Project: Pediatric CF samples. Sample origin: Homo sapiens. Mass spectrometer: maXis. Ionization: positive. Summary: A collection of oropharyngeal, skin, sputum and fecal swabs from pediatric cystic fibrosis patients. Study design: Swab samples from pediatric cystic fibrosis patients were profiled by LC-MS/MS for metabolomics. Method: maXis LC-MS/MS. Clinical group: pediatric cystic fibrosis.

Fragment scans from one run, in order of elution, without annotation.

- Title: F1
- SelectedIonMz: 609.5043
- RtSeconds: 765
89.0591 = 4
158.9621 = 5
179.1450 = 3
190.0191 = 3
201.1559 = 3
226.9460 = 13
253.2372 = 2
265.1358 = 3
267.1526 = 4
268.8542 = 3
282.3161 = 7
283.2733 = 6
311.2995 = 2
328.2545 = 5
337.1048 = 11
359.1572 = 3
396.2735 = 2
545.8572 = 3
568.4839 = 2
607.5313 = 3
607.7328 = 2
609.5029 = 100

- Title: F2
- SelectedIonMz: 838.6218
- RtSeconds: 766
99.0831 = 36
115.0740 = 22
117.0882 = 42
157.1209 = 50
175.1313 = 100
216.9205 = 30
233.1735 = 89
244.1662 = 57
389.2599 = 23
409.2708 = 37
438.2899 = 48
466.2932 = 22
483.3579 = 21
496.3147 = 36
505.3307 = 27
525.8408 = 32
621.4203 = 29
737.5112 = 44
790.5668 = 32
795.5326 = 35
835.5943 = 24
835.7328 = 21

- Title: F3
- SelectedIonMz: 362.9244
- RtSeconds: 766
90.9773 = 19
105.0341 = 77
125.1023 = 9
158.9644 = 35
163.0025 = 6
163.0756 = 100
164.0787 = 29
165.0745 = 8
175.1493 = 9
243.0974 = 21
314.1762 = 7
361.2179 = 7

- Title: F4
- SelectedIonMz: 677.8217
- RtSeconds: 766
226.9486 = 4
337.1044 = 51
338.1086 = 8
365.1336 = 100
366.1391 = 18
607.3903 = 10
663.4498 = 16
664.4545 = 5

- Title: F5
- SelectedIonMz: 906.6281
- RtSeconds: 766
107.0864 = 9
135.1171 = 13
137.0906 = 8
221.1904 = 8
233.1528 = 8
244.1644 = 10
343.2488 = 9
362.9227 = 12
365.1375 = 10
413.2698 = 8
423.3539 = 10
425.3802 = 19
428.2976 = 9
463.3524 = 9
565.4247 = 8
599.4619 = 8
624.4121 = 9
697.5136 = 9
838.6342 = 100
839.6354 = 61
840.6359 = 13
903.7247 = 11

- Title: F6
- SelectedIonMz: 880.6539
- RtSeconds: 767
157.1216 = 10
175.1320 = 14
216.9230 = 6
217.1044 = 15
226.9495 = 16
283.2638 = 11
337.1071 = 14
338.1065 = 6
365.1315 = 13
565.4233 = 6
581.4180 = 6
597.4095 = 6
599.4267 = 7
599.4803 = 10
875.7145 = 11
876.6603 = 7
876.7250 = 9
877.6406 = 14
877.7289 = 33
878.7277 = 26
878.9692 = 6
880.6494 = 100

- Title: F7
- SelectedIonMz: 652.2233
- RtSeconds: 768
255.2310 = 7
337.1033 = 100
338.1068 = 20

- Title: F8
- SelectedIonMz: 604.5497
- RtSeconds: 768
95.0865 = 7
255.2344 = 100
256.2345 = 22
261.1439 = 12
283.2574 = 6
365.1308 = 14

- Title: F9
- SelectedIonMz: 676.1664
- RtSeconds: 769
175.1311 = 5
226.9487 = 6
233.1739 = 5
337.1031 = 50
365.1350 = 100
366.1350 = 11
505.3361 = 4
607.3920 = 6
663.4526 = 8

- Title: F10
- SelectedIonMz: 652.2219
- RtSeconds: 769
255.2310 = 4
337.1035 = 100
338.1061 = 24

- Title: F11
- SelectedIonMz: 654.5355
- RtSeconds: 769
307.2625 = 5
317.1692 = 5
337.1019 = 100
338.1068 = 51
339.1083 = 7
654.5330 = 20

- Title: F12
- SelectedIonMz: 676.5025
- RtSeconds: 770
117.0924 = 6
337.1022 = 41
365.1345 = 100
366.1357 = 17
607.3854 = 5
663.4495 = 6
